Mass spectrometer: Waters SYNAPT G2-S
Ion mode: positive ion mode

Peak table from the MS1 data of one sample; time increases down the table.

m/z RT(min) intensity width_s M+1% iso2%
203.181 7.44 2.0e3 16 - -
115.965 7.44 1.9e3 282 - -
359.185 7.44 1.9e3 33 - -
288.290 7.50 2.7e4 13 - -
416.316 7.50 1.1e4 20 - -
251.128 7.64 3.1e3 41 - -
423.199 7.77 3.1e3 16 - -
350.255 7.77 2.2e3 25 34 14
258.279 7.97 2.1e3 12 - -
345.205 8.04 1.8e3 15 - -
307.189 8.10 6.1e3 20 16 -
337.105 8.10 6.1e3 16 - -
359.241 8.16 1.8e4 12 16 2
332.332 8.29 2.2e4 16 24 -
139.989 8.37 5.2e3 161 7 -
385.179 8.37 1.9e3 36 20 -
289.155 8.51 2.1e3 15 - -
365.136 8.63 6.2e4 15 20 -
335.220 8.63 3.4e3 15 - -
100.958 8.63 2.4e3 161 - -
335.126 8.71 4.4e4 13 18 -
351.100 8.71 1.5e4 20 - -
610.357 8.71 1.3e4 13 - -
654.382 8.71 6.9e3 13 - -
565.996 8.77 2.6e4 24 93 -
522.304 8.77 1.6e4 12 - -
771.460 8.77 1.3e4 20 - -
541.971 8.77 1.3e4 17 - -
527.296 8.77 6.8e3 12 - -
579.353 8.77 5.4e3 12 - -
141.984 8.77 1.9e3 141 - -
661.395 8.85 5.5e4 17 - -
683.408 8.85 4.1e4 17 - -
301.141 8.85 3.7e4 22 - -
705.420 8.85 2.2e4 20 - -
617.369 8.85 2.1e4 13 68 -
691.395 8.85 1.5e4 17 - -
727.433 8.85 9.1e3 12 - -
614.891 8.85 8.4e3 13 - -
478.277 8.85 6.0e3 17 - -
735.420 8.85 4.0e3 12 - -
724.956 8.85 3.8e3 17 - -
667.405 8.85 3.6e3 17 - -
149.024 8.85 2.0e3 29 - -
493.287 8.85 2.0e3 12 - -
573.343 8.90 3.0e4 17 - -
529.317 8.90 3.0e4 17 - -
595.352 8.90 2.0e4 17 - -
581.329 8.90 1.1e4 33 - -
507.804 8.90 6.3e3 12 - -
771.486 8.99 5.5e4 20 41 -
485.290 8.99 7.2e3 15 - -
460.799 8.99 2.8e3 12 - -
639.408 9.04 1.2e5 20 - -
683.434 9.04 9.2e4 17 32 -
595.381 9.04 6.3e4 20 - -
727.460 9.04 4.1e4 17 - -
699.407 9.04 2.1e4 20 - -
550.336 9.04 2.1e4 25 - -
594.361 9.04 1.3e4 20 - -
743.434 9.04 1.0e4 17 - -
722.504 9.04 9.7e3 20 - -
283.225 9.04 9.2e3 17 - -
610.336 9.04 3.9e3 12 - -
419.277 9.10 1.4e5 15 22 -
463.303 9.10 1.2e5 15 - -
375.251 9.10 8.7e4 15 - -
507.329 9.10 8.1e4 15 27 -
551.355 9.10 3.4e4 12 - -
313.214 9.10 5.2e3 15 - -
315.181 9.10 1.9e3 12 - -
668.400 9.10 1.8e3 25 - -
291.231 9.10 1.8e3 37 - -
350.266 9.18 5.7e3 13 - -
363.252 9.18 4.4e3 20 - -
399.214 9.18 2.5e3 22 - -
282.280 9.18 2.0e3 13 - -
377.323 9.24 2.9e3 24 - -
561.397 9.32 2.0e4 17 - -
471.293 9.32 8.8e3 25 - -
577.371 9.32 4.1e3 17 - -
677.482 9.32 3.9e3 17 - -
341.267 9.38 6.2e4 17 19 -
385.293 9.38 4.4e4 17 - -
297.241 9.38 3.9e4 17 15 -
429.319 9.38 2.6e4 17 - -
374.303 9.38 9.4e3 20 - -
473.346 9.38 6.1e3 20 - -
535.324 9.38 5.4e3 24 - -
390.276 9.38 2.6e3 20 33 -
445.295 9.38 2.2e3 13 - -
403.246 9.46 1.4e4 15 - -
505.312 9.46 3.6e3 15 - -
447.272 9.46 3.5e3 20 - -
557.094 9.46 2.2e3 20 - -
311.256 9.58 6.9e4 15 18 -
355.282 9.58 2.3e4 15 21 -
427.304 9.58 4.9e3 15 - -
327.230 9.58 4.1e3 15 - -
663.464 9.58 3.7e3 12 - -
144.103 9.58 2.7e3 133 - -
371.256 9.58 2.5e3 15 - -
427.245 9.58 2.0e3 25 - -
443.335 9.66 3.3e4 12 - -
399.309 9.66 3.1e4 12 - -
487.360 9.66 2.2e4 12 - -
337.236 9.66 5.0e3 13 - -
184.890 9.66 2.7e3 102 - -
343.132 9.66 2.7e3 40 24 -
256.264 9.66 2.7e3 17 - -
457.314 9.66 2.6e3 12 - -
415.281 9.66 2.3e3 20 - -
369.262 9.72 3.7e3 25 - -
311.127 9.80 1.0e4 25 15 -
327.101 9.80 3.8e3 24 14 -
250.179 9.80 2.0e3 20 - -
325.272 9.86 1.1e4 17 20 -
545.403 9.94 1.0e4 15 - -
589.429 9.94 8.9e3 15 - -
170.097 9.94 7.9e3 245 - -
501.376 9.94 4.0e3 15 - -
279.094 9.94 1.7e3 270 32 -
550.629 9.99 2.3e4 12 36 -
369.298 9.99 1.3e4 17 22 -
413.324 9.99 5.5e3 20 - -
457.350 9.99 3.3e3 17 - -
173.079 10.13 7.2e3 245 - -
466.319 10.13 6.0e3 15 - -
284.296 10.19 2.0e3 20 - -
171.150 10.27 2.0e3 274 - -
383.314 10.33 5.4e3 17 - -
427.340 10.33 2.9e3 17 - -
471.366 10.33 2.6e3 23 - -
524.360 10.52 9.1e3 12 58 -
413.267 10.66 2.1e4 16 28 -
429.240 10.66 1.3e4 16 - -
229.142 10.66 5.0e3 245 - -
393.298 10.74 5.1e3 21 25 -
553.884 10.80 5.1e3 12 - -
561.370 10.80 2.1e3 13 - -
582.402 11.07 6.0e3 13 79 -
580.426 11.07 2.4e3 13 - -
441.297 11.21 3.8e3 25 38 -
215.126 11.21 3.8e3 245 - -
457.272 11.21 3.4e3 25 35 -
611.423 11.40 3.9e3 16 56 -
608.946 11.40 2.2e3 16 66 -
273.095 11.40 1.8e3 240 - -
213.111 11.54 1.9e3 240 - -
640.444 11.73 2.6e3 16 - -
357.148 11.81 3.7e3 41 16 8
373.122 11.81 2.2e3 41 23 15
217.105 12.33 6.5e3 245 - -
610.185 12.39 1.2e4 15 60 49
631.113 12.39 3.0e3 15 56 59
122.097 12.39 1.9e3 232 - -
125.083 12.47 3.1e3 237 - -
124.088 12.61 1.1e4 237 8 -
705.133 12.74 2.8e3 20 66 62
684.203 12.80 4.5e3 20 65 52
701.410 12.94 2.6e3 13 - -
685.437 12.94 2.3e3 13 - -
273.168 12.99 3.3e3 245 - -
467.206 13.07 2.1e3 25 39 -
317.121 13.13 2.3e3 249 - -
102.128 13.21 2.9e3 15 - -
232.897 13.21 2.6e3 20 - -
105.955 13.21 2.6e3 124 - -
371.163 13.27 6.2e3 17 - -
230.141 13.27 6.0e3 17 - -
258.900 13.27 5.6e3 24 - -
103.956 13.27 5.0e3 132 - -
194.118 13.27 4.0e3 17 - -
462.862 13.27 3.8e3 12 - -
128.144 13.27 3.6e3 25 - -
394.875 13.27 3.6e3 24 - -
122.925 13.27 3.5e3 15 - -
144.983 13.27 2.9e3 112 - -
530.849 13.27 2.1e3 12 - -
436.859 13.27 1.8e3 20 - -
750.786 13.27 1.8e3 20 - -
140.069 13.33 3.3e3 25 - -
139.989 13.41 9.1e4 13 - -
184.886 13.47 4.1e3 16 13 -
122.965 13.47 2.7e3 12 - -
156.891 13.47 2.6e3 16 - -
197.918 13.47 1.9e3 16 - -
131.931 13.55 6.2e3 12 - -
108.962 13.55 2.0e3 20 - -
113.965 13.74 2.8e4 44 - -
141.959 13.74 5.2e3 44 - -
111.969 13.74 1.8e3 36 - -
126.972 13.80 4.5e3 55 - -
142.967 13.80 2.6e3 47 - -
137.988 13.87 1.8e4 44 7 -
201.888 13.87 1.8e3 36 - -
172.978 13.87 1.7e3 52 - -
130.967 13.93 5.1e3 55 6 -
114.972 13.93 2.6e3 72 - -
131.951 13.93 1.9e3 47 - -
